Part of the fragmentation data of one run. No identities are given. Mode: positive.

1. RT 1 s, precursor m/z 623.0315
mz: 623.0320,540.0061,477.9895,558.0160,393.9699,475.9930,455.9870,415.9728,413.9766,541.0093,331.9530,351.9606,289.9434,457.9824
abundance: 9999,9577,3596,3122,2207,2050,1880,1325,1292,1203,1168,742,623,580

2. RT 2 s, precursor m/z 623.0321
mz: 623.0311,540.0054,477.9891,558.0161,475.9932,393.9705,455.9868,413.9772,415.9716,541.0092,331.9536,351.9592,289.9414,457.9830
abundance: 9999,9588,3697,3247,2008,1988,1881,1457,1370,1108,1044,794,633,587

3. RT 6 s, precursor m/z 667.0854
mz: 622.0312,623.0347,540.0044,152.0567,558.0250,357.9915,459.7206,477.9998,349.9620,535.7864
abundance: 9999,2361,2127,1130,783,442,430,430,412,406

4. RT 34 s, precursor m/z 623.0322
mz: 540.0061,623.0316,477.9890,558.0159,475.9929,393.9699,455.9870,413.9771,331.9529,541.0092,415.9714,351.9586,289.9433,457.9834
abundance: 9999,9709,3908,3538,2286,2184,2143,1439,1195,1161,1148,945,552,544

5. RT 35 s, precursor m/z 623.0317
mz: 540.0060,623.0315,477.9894,558.0168,475.9936,393.9703,455.9878,413.9770,415.9739,541.0090,331.9541,351.9604,289.9425,457.9844
abundance: 9999,9661,3913,3239,2253,2181,1864,1423,1302,1177,1123,762,705,570

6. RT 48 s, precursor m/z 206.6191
mz: 110.0708,176.1158,129.1008,111.0740,165.0779,151.0891,177.1241,138.0676,166.0609,135.9438,176.0796,175.1175,148.0506,166.9001
abundance: 9999,1776,922,633,621,484,481,466,460,410,394,379,370,366

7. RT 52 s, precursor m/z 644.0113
mz: 191.0766,644.0109,219.0823,226.9520,200.0404,327.0495,177.0600,359.1607,192.0801,413.1409,441.2236,347.1425,207.0544,248.0896
abundance: 9999,7836,3242,2766,2118,1444,1415,1313,1161,956,921,792,586,519

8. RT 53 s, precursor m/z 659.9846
mz: 191.0759,226.9509,219.0836,177.0598,200.0395,327.0539,158.9630,242.9243,362.9257,359.1628,259.0599,313.0335,207.0487,427.1563
abundance: 9999,5790,4838,2447,2221,2015,1560,1034,1028,931,888,865,835,742

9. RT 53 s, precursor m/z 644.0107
mz: 226.9507,191.0757,219.0823,644.0122,177.0601,327.0562,242.9258,158.9635,362.9267,235.0562,430.9158,207.0510,192.0784,200.0375
abundance: 9999,9252,5756,5595,3415,2289,2153,1924,1483,1257,1189,1141,1133,983

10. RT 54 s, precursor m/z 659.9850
mz: 219.0831,191.0766,226.9513,362.9260,327.0479,200.0392,242.9288,158.9633,177.0598,355.0570,207.0494,235.0565,430.9160,220.0824
abundance: 9999,7162,6747,2881,2392,2084,1863,1803,1769,1590,1518,1323,1265,1001

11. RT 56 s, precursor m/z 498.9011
mz: 158.9645,226.9531,430.2041,219.0835,191.0812,357.0739,200.0440,365.1019,432.2085,127.0889,363.1655,287.0737,177.0554,362.9255
abundance: 9999,6674,3056,2612,2024,1296,1021,990,915,858,846,758,702,670

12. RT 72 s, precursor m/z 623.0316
mz: 623.0309,540.0054,477.9894,558.0156,475.9938,393.9701,455.9861,415.9722,413.9756,331.9547,541.0079,351.9616,289.9450,457.9814
abundance: 9999,9090,3848,3147,2037,1888,1701,1258,1226,982,959,726,569,490

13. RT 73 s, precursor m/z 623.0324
mz: 540.0054,623.0316,477.9886,558.0172,393.9702,475.9943,455.9868,415.9714,413.9768,541.0086,331.9529,351.9601,457.9814,289.9441
abundance: 9999,9954,3790,3085,2289,2119,1907,1347,1303,1181,945,852,546,519

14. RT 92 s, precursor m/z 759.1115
mz: 622.0286,121.0646,623.0328,122.0710,138.0930,540.0198,140.0679,136.0655,477.9667
abundance: 9999,3713,1730,382,380,337,315,247,229

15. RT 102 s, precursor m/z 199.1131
mz: 110.0717,166.0587,178.1333,181.1088,153.9558,141.0658,175.1175,174.9745,197.1273,155.0754,190.1356,156.0757,169.1344,128.9534
abundance: 9999,1147,853,798,571,560,514,498,428,406,364,355,353,337

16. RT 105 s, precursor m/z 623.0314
mz: 540.0060,623.0322,477.9903,558.0167,393.9692,475.9931,455.9875,413.9771,415.9729,541.0078,331.9531,457.9822,351.9592,289.9436
abundance: 9999,9892,3772,3436,2246,2175,2058,1482,1330,979,940,799,743,663

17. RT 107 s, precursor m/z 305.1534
mz: 227.1139,244.1404,136.0751,209.1020,185.0945,228.1148,245.1436,173.1292,203.1050,201.1262,138.0637,104.0525,155.1160,210.1058
abundance: 9999,8046,2612,1282,1185,1000,970,745,688,657,590,435,389,370

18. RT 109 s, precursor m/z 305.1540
mz: 227.1140,244.1410,136.0762,173.1288,185.0982,245.1431,209.1008,228.1163,203.1039,201.1242,155.1192,202.1206,207.0811,159.0804
abundance: 9999,6576,1844,1699,1288,1267,969,917,894,621,531,521,410,408

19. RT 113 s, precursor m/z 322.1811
mz: 143.1186,173.1277,175.1185,261.1232,158.0911,320.1695,143.0793,174.1298,233.1302,237.1253,112.0896,305.1586,110.0726,171.0802
abundance: 9999,9979,9687,8134,3459,3408,3032,3003,2727,2433,2357,2239,2151,1944

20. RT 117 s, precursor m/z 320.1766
mz: 261.1238,233.1287,173.1291,136.0755,262.1275,320.1740,143.0792,143.1169,216.1024,175.1163,158.0903,171.0768,116.0716,98.0621
abundance: 9999,4287,4270,2849,2727,2245,1828,1526,1442,1412,1207,1122,1000,980

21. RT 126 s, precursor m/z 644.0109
mz: 644.0115,373.1759,187.1056,155.0847,457.1986,175.1211,414.1974,470.1864,244.1709,642.3136,514.2354,609.2758,173.0898,177.0583
abundance: 9999,1538,928,818,818,700,700,700,610,610,596,568,561,561

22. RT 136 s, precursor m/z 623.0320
mz: 540.0056,623.0316,477.9888,558.0165,393.9719,475.9941,455.9872,413.9763,415.9715,331.9536,541.0076,351.9600,289.9440,457.9833
abundance: 9999,9285,3916,3187,2151,2130,1833,1510,1231,1155,1120,766,650,577

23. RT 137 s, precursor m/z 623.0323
mz: 540.0062,623.0315,477.9893,558.0162,393.9696,475.9932,455.9867,415.9715,413.9778,541.0077,331.9543,351.9600,289.9428,457.9819
abundance: 9999,9460,3730,3569,2196,2157,1981,1441,1175,1170,1063,725,642,574

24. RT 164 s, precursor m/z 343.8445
mz: 244.1660,110.0718,341.1811,217.1339,120.0824,199.1072,147.1113,266.1605,129.1009,245.1263,226.1559,130.0868,229.1189,227.1063
abundance: 9999,9418,3569,3125,2978,2827,2646,2419,1931,1705,1695,1339,1161,1136

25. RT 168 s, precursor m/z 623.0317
mz: 623.0323,540.0059,477.9894,558.0167,455.9876,475.9934,393.9694,331.9534,541.0082,415.9737,413.9772,351.9579,289.9421,457.9842
abundance: 9999,9842,3520,3225,2064,2044,1809,1184,1183,1174,1133,730,668,575

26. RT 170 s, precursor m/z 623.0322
mz: 540.0065,623.0316,477.9887,558.0162,475.9935,393.9709,455.9873,413.9770,415.9728,541.0082,331.9530,351.9606,289.9427,457.9854
abundance: 9999,8971,3794,3341,2387,2155,1861,1359,1309,1149,1070,868,750,679

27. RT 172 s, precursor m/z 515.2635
mz: 244.1644,267.0779,268.0799,270.1086,395.2009,147.1105,269.0767,226.1519,127.0869,155.0827,359.1875,203.0783,110.0692,266.1614
abundance: 9999,6025,5004,3025,2362,2346,2210,2043,1931,1843,1771,1708,1468,1468

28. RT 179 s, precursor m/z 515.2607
mz: 302.1344,244.1663,270.1912,267.0782,186.1263,110.0703,303.1379,268.0812,155.0821,127.0853,147.1130,211.1437,248.1466,204.0854
abundance: 9999,5449,4646,3044,2480,2448,2087,2032,1766,1711,1601,1507,1350,1311

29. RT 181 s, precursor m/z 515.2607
mz: 302.1372,270.1941,244.1650,186.1254,155.0837,129.1020,211.1468,303.1392,248.1493,110.0731,266.1575,424.2297,478.2354,267.0840
abundance: 9999,5429,3745,3364,3318,2110,1881,1809,1722,1659,1317,1269,1246,1214

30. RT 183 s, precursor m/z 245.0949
mz: 181.0977,125.0699,182.0982,153.0999,112.0750,175.1205,110.0680,226.1604,110.0245,150.1024,228.1262,170.0580,143.0709,125.1182
abundance: 9999,1568,1063,881,438,432,426,318,315,270,260,250,234,231

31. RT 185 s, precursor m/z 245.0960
mz: 181.0976,110.0732,125.0695,130.0671,111.0742,226.1628,182.0959,114.1155,153.1020,142.0630,98.0462,113.0843,146.0658,106.0526
abundance: 9999,1473,1399,951,804,606,550,499,493,476,453,448,442,436

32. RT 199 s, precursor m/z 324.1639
mz: 272.1359,273.1376,231.1246,200.1490,110.0726,183.1507,229.1535,183.1252,255.1081,227.1124,249.1348,129.1064,213.0840,271.1564
abundance: 9999,1305,1293,1269,1061,907,861,841,697,583,561,507,487,468

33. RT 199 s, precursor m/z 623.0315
mz: 540.0049,623.0308,477.9888,558.0161,475.9926,393.9699,455.9873,413.9748,415.9716,541.0094,331.9522,351.9586,289.9440,457.9816
abundance: 9999,8916,3424,3227,2263,1969,1717,1370,1259,1144,901,887,588,581

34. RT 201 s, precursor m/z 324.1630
mz: 272.1353,229.1541,273.1357,183.1486,213.0874,200.1516,271.1473,112.0872,254.1236,255.1102,110.0709,245.1485,231.1243,227.1134
abundance: 9999,1094,1047,856,815,804,635,502,493,424,404,355,336,308

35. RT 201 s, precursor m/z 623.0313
mz: 623.0317,540.0059,477.9893,558.0152,475.9940,393.9699,455.9873,415.9715,413.9779,541.0103,331.9533,351.9579,457.9820,289.9436
abundance: 9999,9178,3631,3293,1896,1866,1637,1389,1194,917,853,689,523,420

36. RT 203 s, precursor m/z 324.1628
mz: 272.1351,273.1380,200.1498,229.1543,183.1491,213.0877,271.1503,183.1226,255.1079,112.0872,227.1134,254.1254,244.1391,245.1497
abundance: 9999,1404,1040,1000,814,792,625,600,572,486,393,319,316,284

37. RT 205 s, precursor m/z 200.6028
mz: 110.0716,120.0813,162.1013,103.0548,121.0841,153.9549,111.0711,166.0605,115.0854,132.0792,114.9726,170.0616,128.9530,146.9609
abundance: 9999,9272,2279,1261,1027,846,574,574,426,419,374,363,340,327

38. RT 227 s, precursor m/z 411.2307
mz: 213.1232,214.1268,227.1133,187.1075,203.1029,185.1650,244.1326,171.1487,116.0710,197.1043,129.1019,110.0716,357.2231,155.0826
abundance: 9999,1251,1185,1153,1060,903,762,628,565,485,443,407,405,363

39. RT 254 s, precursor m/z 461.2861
mz: 223.1549,110.0714,251.1496,178.1329,224.1581,183.1485,206.1284,330.1924,252.1514,211.1434,138.0655,179.1370,129.1027,120.0805
abundance: 9999,5893,4851,3332,1163,1075,829,696,643,546,499,435,402,396

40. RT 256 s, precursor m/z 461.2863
mz: 223.1546,110.0713,251.1496,178.1334,224.1574,183.1480,206.1279,252.1526,211.1434,330.1912,138.0654,179.1358,111.0740,234.1236
abundance: 9999,5947,5331,3305,1268,1042,897,746,743,605,495,416,355,331

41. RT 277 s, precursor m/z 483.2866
mz: 215.1384,211.1435,183.1493,308.1963,216.1414,409.2454,391.2325,169.1322,312.1907,230.1139,294.1810,440.2496,426.2697,421.2808
abundance: 9999,1965,1673,1244,899,834,723,537,428,424,382,378,373,365

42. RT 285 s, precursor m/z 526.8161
mz: 229.1544,441.7641,230.1577,526.8171,313.6926,442.2657,398.7451,523.3344,376.2187,342.2036,183.1494,155.0817,410.2509,461.2698
abundance: 9999,1349,1157,662,649,613,545,493,488,397,374,351,341,324

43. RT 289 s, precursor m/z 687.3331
mz: 229.1541,440.2492,217.0818,212.1027,230.1567,534.2184,288.1182,441.2516,647.3024,309.1454,343.1982,167.0810,684.3807,619.2769
abundance: 9999,2954,1734,1604,1266,1174,912,760,621,446,438,405,384,372

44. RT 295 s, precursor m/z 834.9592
mz: 834.9573,229.1542,421.1708,292.1289,624.8778,136.0756,730.3735,625.3781,181.0968,422.1733,617.2928,293.1328,686.3976,197.1273
abundance: 9999,7890,7299,7275,3383,2531,2409,2325,1929,1588,1572,1297,1256,1149

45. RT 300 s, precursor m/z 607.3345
mz: 230.1131,337.2229,365.2176,231.1161,213.1591,213.0869,185.1642,183.1488,136.0755,594.3237,217.1329,245.1279,252.1344,399.2019
abundance: 9999,2047,1688,1188,1174,1068,931,734,709,705,647,571,519,503

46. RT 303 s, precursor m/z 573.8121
mz: 474.7434,475.2448,171.1489,426.2166,199.1438,344.1816,475.7452,426.7194,217.1338,425.2100,215.1392,227.1019,199.1067,245.1277
abundance: 9999,5327,5209,3222,2673,1784,1777,1352,1136,1026,980,948,784,778

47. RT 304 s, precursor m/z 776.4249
mz: 245.1127,725.4177,583.3231,707.4072,726.4204,230.1131,246.1154,331.1607,626.3488,584.3255,296.1962,395.2642,455.2644,708.4065
abundance: 9999,3152,2881,1413,1349,1285,1284,984,948,901,710,659,653,636

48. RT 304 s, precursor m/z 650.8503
mz: 230.1129,201.1229,300.1909,337.2231,365.2176,231.1163,594.3235,173.1275,213.0863,609.3400,183.1487,244.1285,245.1285,229.1543
abundance: 9999,3032,2639,2247,2013,1249,1238,1110,1052,874,673,644,569,496

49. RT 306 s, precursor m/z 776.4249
mz: 245.1131,725.4199,583.3233,230.1139,707.4083,726.4213,246.1153,331.1608,626.3517,584.3224,296.1975,395.2643,455.2648,708.4069
abundance: 9999,2773,2353,1405,1310,1227,1206,1130,945,919,792,615,576,559

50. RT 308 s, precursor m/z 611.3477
mz: 245.1131,296.1964,583.3229,197.1278,342.1812,455.2657,246.1167,395.2646,169.1332,584.3260,492.3170,355.1604,427.2694,229.1537
abundance: 9999,1982,1752,1471,1099,1069,1066,886,716,625,576,511,509,422

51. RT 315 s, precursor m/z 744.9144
mz: 229.1542,437.2023,169.1331,409.2079,338.1342,550.2861,438.2053,230.1578,686.3976,624.8764,197.1282,607.3075,625.3769,410.2108
abundance: 9999,6679,3857,3706,3154,2225,1578,1241,1185,1138,989,959,901,863

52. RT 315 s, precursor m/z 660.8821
mz: 344.1809,227.1023,583.3235,296.1964,197.1278,199.1077,395.2646,345.1836,455.2651,229.1178,342.1808,584.3254,247.1285,169.1329
abundance: 9999,4384,2964,2795,2179,1954,1666,1581,1305,1302,1023,964,795,735

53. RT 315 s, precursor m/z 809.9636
mz: 360.1912,361.1937,263.1386,459.2600,638.3507,362.1965,200.1387,264.1422
abundance: 9999,2192,1457,376,359,300,271,233

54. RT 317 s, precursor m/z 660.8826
mz: 344.1811,227.1024,296.1965,583.3229,197.1277,199.1073,345.1839,395.2644,455.2640,229.1177,342.1801,245.1167,584.3277,169.1333
abundance: 9999,4619,3249,3117,2066,2033,1749,1722,1409,1396,1256,1198,1149,1022

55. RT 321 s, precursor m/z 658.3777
mz: 245.1135,583.3224,342.1805,455.2644,584.3253,246.1162,655.3856,472.2908,427.2701,332.1442,211.1435,344.1811,486.2690,638.3502
abundance: 9999,3437,1730,1587,1273,1074,964,775,710,682,677,659,656,644

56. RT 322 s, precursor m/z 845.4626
mz: 245.1128,583.3224,653.3588,246.1153,453.2464,654.3619,229.1533,827.4279,584.3306,344.1810,201.1242,342.1813,230.1130,226.1184
abundance: 9999,1887,1625,1220,1033,836,826,799,627,621,585,567,553,519

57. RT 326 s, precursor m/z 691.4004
mz: 344.1805,583.3231,227.1017,584.3246,455.2646,342.1801,199.1080,345.1841,472.2910,245.1267,211.1434,486.2704,427.2701,638.3503
abundance: 9999,8197,4809,3220,2866,2622,2458,1918,1412,1402,1398,1296,1267,1227

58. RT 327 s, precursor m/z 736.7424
mz: 200.1397,344.1806,228.1352,583.3268,227.1015,474.7437,345.1832,638.3499,245.1131,199.1082,475.2473,229.1525,201.1417,296.1956
abundance: 9999,6689,4023,3049,2800,2428,1907,1832,1783,1439,1371,1296,1295,1157

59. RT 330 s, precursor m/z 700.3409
mz: 229.1550,212.1012,440.2480,230.1568,245.1143,243.0963,534.2158,211.1419,183.1494,314.1329,647.3007,344.1785,516.2070,583.3201
abundance: 9999,2517,2434,1714,1623,1531,1474,1450,1187,989,732,731,624,612

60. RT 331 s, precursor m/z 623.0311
mz: 540.0069,623.0322,477.9902,558.0158,475.9938,393.9715,455.9874,415.9727,413.9766,541.0101,331.9545,351.9607,457.9834,353.9565
abundance: 9999,9215,3632,3187,1985,1951,1751,1352,1230,1116,1097,765,554,517

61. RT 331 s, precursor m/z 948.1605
mz: 344.1815,274.0919,204.0865,383.2284,583.3223,926.4998,292.1022,245.1142,186.0748,227.1030,366.1367,345.1842,495.1814,229.1526
abundance: 9999,5761,4221,3669,2671,2512,1896,1567,1566,1410,1352,1255,1254,1193

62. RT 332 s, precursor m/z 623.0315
mz: 623.0319,540.0047,477.9887,558.0165,475.9935,455.9865,393.9692,415.9707,413.9776,331.9533,541.0103,351.9585,230.1124,289.9427
abundance: 9999,9654,3402,2798,2004,1992,1933,1468,1362,1197,1067,805,682,536

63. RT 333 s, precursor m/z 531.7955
mz: 215.1386,229.1543,183.1125,169.1329,272.1612,216.1410,409.2424,308.1956,275.1741,183.1490,426.2728,211.1458,410.2428,312.1908
abundance: 9999,3691,2004,1445,1313,1120,1075,1028,940,902,765,519,518,494

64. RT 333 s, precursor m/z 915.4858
mz: 383.2287,245.1135,229.1546,289.1529,274.0923,627.3499,583.3236,217.1322,384.2304,261.1610,386.2041,204.0864,186.0745,286.1776
abundance: 9999,5991,3715,3127,2081,1614,1582,1461,1427,1395,1329,1195,954,925

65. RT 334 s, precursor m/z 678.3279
mz: 229.1544,440.2487,534.2174,199.0710,212.1021,647.3027,230.1572,270.1076,167.0806,244.1297,516.2108,535.2224,185.0922,309.1450
abundance: 9999,2351,2311,2309,1584,1203,1067,1011,802,649,628,624,554,542

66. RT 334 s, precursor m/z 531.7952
mz: 215.1383,229.1539,183.1121,216.1434,409.2419,211.1438,308.1952,275.1744,391.2317,183.1482,426.2738,294.1772,230.1150,169.1335
abundance: 9999,3576,2140,1509,1214,1074,988,876,826,701,600,597,564,550

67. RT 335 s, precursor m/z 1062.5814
mz: 638.3492,852.4785,853.4850,537.3005,848.4457,639.3538,409.2435,215.1388,519.2902,620.3370,849.4488,245.1115,344.1771,308.1975
abundance: 9999,9325,4033,3557,3430,3388,3132,2318,1952,1605,1533,1477,1291,1279

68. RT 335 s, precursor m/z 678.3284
mz: 229.1537,534.2181,199.0709,440.2497,212.1019,230.1570,647.3002,244.1282,167.0810,270.1092,185.0929,183.1496,516.2070,535.2224
abundance: 9999,2578,2167,2091,1909,1525,1344,1100,952,773,710,671,663,662

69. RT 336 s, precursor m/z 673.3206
mz: 244.1285,267.1336,147.0760,245.1313,227.1028,229.1541,268.1367,226.1185,183.1481,670.4068,211.1430,246.1341
abundance: 9999,2374,1439,1246,737,732,405,338,320,287,215,212

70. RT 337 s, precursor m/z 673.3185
mz: 244.1285,267.1336,147.0759,245.1302,227.1010,229.1534,268.1400,226.1174,136.0753,246.1346,171.0761,341.1797,155.0846
abundance: 9999,2364,1361,931,615,502,438,372,339,252,249,212,207

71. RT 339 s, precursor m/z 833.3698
mz: 260.1229,411.1858,340.1502,383.1947,229.1547,261.1262,136.0747,185.0922,326.2065,412.1869,574.2535,245.1095,244.1287,423.1860
abundance: 9999,4416,3606,2081,1521,1324,1038,1028,1011,890,873,807,735,675

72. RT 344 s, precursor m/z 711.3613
mz: 428.2137,331.1608,429.2171,323.1713,673.3378,599.3177,698.3851,212.1393,226.1176,617.3275,391.2330,526.2662,674.3396,278.1492
abundance: 9999,2403,2143,1721,1627,1593,1509,1150,1020,951,839,817,810,785

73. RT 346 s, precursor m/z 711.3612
mz: 428.2136,331.1598,323.1702,429.2149,673.3366,599.3151,698.3859,617.3277,391.2312,526.2677,229.1557,278.1498,674.3394,226.1179
abundance: 9999,2381,2258,2208,1961,1577,1492,988,964,961,938,937,907,852

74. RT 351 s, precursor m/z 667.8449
mz: 341.1808,244.1279,342.1831,245.1293,526.2660,599.3137,278.1489,391.2340,147.0758,229.1553,665.3206,120.0813,296.1630,419.2267
abundance: 9999,4834,1576,1341,892,812,767,629,606,593,593,495,416,399

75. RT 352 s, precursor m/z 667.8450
mz: 341.1809,244.1294,342.1836,245.1290,278.1489,526.2661,665.3259,599.3192,391.2287,617.3273,209.0900,296.1616,229.1522,147.0763
abundance: 9999,5668,2062,1106,1018,989,942,884,875,684,585,560,527,508

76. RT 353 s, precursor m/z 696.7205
mz: 245.1133,583.3223,342.1803,455.2653,638.3491,229.1524,472.2921,427.2693,584.3236,201.1229,246.1160,217.1300,622.0232,229.1176
abundance: 9999,3103,1333,1200,1023,1001,812,793,793,673,645,496,459,442

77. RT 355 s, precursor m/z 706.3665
mz: 230.1135,411.2234,383.2303,365.2173,337.2231,594.3232,609.3401,312.1544,574.2869,231.1163,412.2290,399.1997,213.0878,384.2308
abundance: 9999,4267,3034,2871,2661,2230,1850,1324,1168,1078,964,778,743,694

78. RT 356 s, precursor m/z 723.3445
mz: 229.1547,440.2493,439.2898,212.1024,360.1394,534.2164,289.1041,230.1581,440.2951,441.2521,280.2032,244.1274,379.1963,183.1500
abundance: 9999,3471,2868,2705,2226,1866,1704,1527,899,841,836,640,633,605

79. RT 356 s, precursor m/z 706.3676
mz: 230.1133,411.2234,383.2281,365.2172,337.2227,594.3242,609.3368,412.2241,312.1559,574.2845,231.1162,229.1530,252.1335,213.0881
abundance: 9999,3942,2910,2276,2113,1848,1306,1232,1211,1172,999,716,705,673

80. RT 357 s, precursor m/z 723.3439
mz: 229.1539,440.2479,212.1040,534.2191,439.2921,360.1406,230.1576,289.1045,441.2520,379.1972,244.1277,647.3054,280.2013,720.3591
abundance: 9999,3547,2551,1987,1925,1769,1662,1421,1001,841,812,788,720,662

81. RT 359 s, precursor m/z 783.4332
mz: 344.1807,227.1018,583.3233,296.1601,229.1523,588.3042,345.1796,468.2065,342.1791,440.2123,455.2632,270.1443,244.1282,242.1539
abundance: 9999,3117,1677,1428,1340,1293,1272,1045,1040,970,790,760,734,716

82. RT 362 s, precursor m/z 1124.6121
mz: 245.1134,827.4282,583.3255,828.4341,246.1162,584.3179,926.5012,373.1752,829.4509,769.3540,927.5001,781.4595,344.1801,1121.5511
abundance: 9999,5507,4377,2364,1874,1655,1556,1363,1224,1213,1160,1152,1077,1035

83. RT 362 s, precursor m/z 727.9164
mz: 244.1285,229.1565,437.2036,550.2844,169.1355,338.1361,409.2062,245.1122,197.1282,326.2074,227.1017,200.1360,183.1503,409.2754
abundance: 9999,3022,2303,1667,1349,1208,1170,1073,986,908,889,864,839,823

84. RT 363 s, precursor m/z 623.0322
mz: 623.0310,540.0062,477.9892,558.0167,455.9874,393.9707,475.9938,413.9767,415.9719,541.0094,331.9513,351.9586,457.9818,289.9419
abundance: 9999,9186,3893,2836,2103,1913,1908,1311,1281,1216,962,613,545,514

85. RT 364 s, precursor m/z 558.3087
mz: 236.1382,219.1121,215.1385,229.1557,237.1226,264.1335,230.1160,151.0490,163.0515,308.1975,537.2985,133.0866,177.1075,265.1363
abundance: 9999,4970,3247,1826,1689,1581,1557,1440,975,857,767,696,683,658

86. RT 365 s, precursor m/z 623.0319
mz: 540.0052,623.0318,477.9881,558.0166,393.9704,475.9920,455.9872,413.9756,331.9534,541.0070,415.9712,351.9591,457.9828,289.9448
abundance: 9999,9622,4127,3222,2150,2126,2019,1553,1398,1354,1353,1130,610,569

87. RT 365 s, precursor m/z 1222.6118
mz: 1222.6111,383.2314,440.2531,245.1102,627.3380,685.3841,769.3532,376.1842,628.3532,229.1568,770.3513,384.2289,411.2268,360.1879
abundance: 9999,982,842,590,527,406,397,367,333,326,300,298,237,224

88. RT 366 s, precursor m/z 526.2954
mz: 245.1140,342.1803,197.1644,455.2655,225.1592,427.2693,246.1175,120.0816,472.2887,217.1306,456.2675,98.0973,343.1835,195.1150
abundance: 9999,3806,2939,2402,1730,1647,1395,1108,954,891,720,686,605,563

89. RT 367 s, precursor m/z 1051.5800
mz: 583.3235,827.4277,245.1132,584.3248,828.4302,455.2643,807.4752,1051.5759,225.1600,342.1835,808.4772,373.1707,829.4361,355.1582
abundance: 9999,9057,6196,4235,4050,3523,2203,2085,1636,1584,1404,1346,1167,1086

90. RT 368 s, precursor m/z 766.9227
mz: 344.1811,508.2765,409.2077,583.3224,381.2127,607.3445,227.1028,509.2785,584.3256,480.2802,345.1837,410.2101,169.1329,310.1390
abundance: 9999,9193,8539,7289,3589,3589,2949,2502,2286,2146,1899,1843,1804,1743

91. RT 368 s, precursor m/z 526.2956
mz: 245.1134,342.1821,197.1639,455.2635,120.0811,246.1188,225.1588,427.2689,472.2922,343.1874,217.1347,98.0970,358.2105,209.0920
abundance: 9999,4802,2108,1734,1686,1258,1235,1148,1022,873,786,748,748,684

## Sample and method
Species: Cutibacterium acnes
Instrument: maXis
Preparation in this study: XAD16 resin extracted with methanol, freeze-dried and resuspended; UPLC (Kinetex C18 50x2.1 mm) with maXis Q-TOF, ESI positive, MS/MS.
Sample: material: culture XAD16 extract; method: C18 reversed phase, maXis Q-TOF, ESI positive; setting: anaerobic; treatment: monoculture; medium: BHI with XAD16; strain: KPA171202; extract: methanol-water (4:1)
Dataset: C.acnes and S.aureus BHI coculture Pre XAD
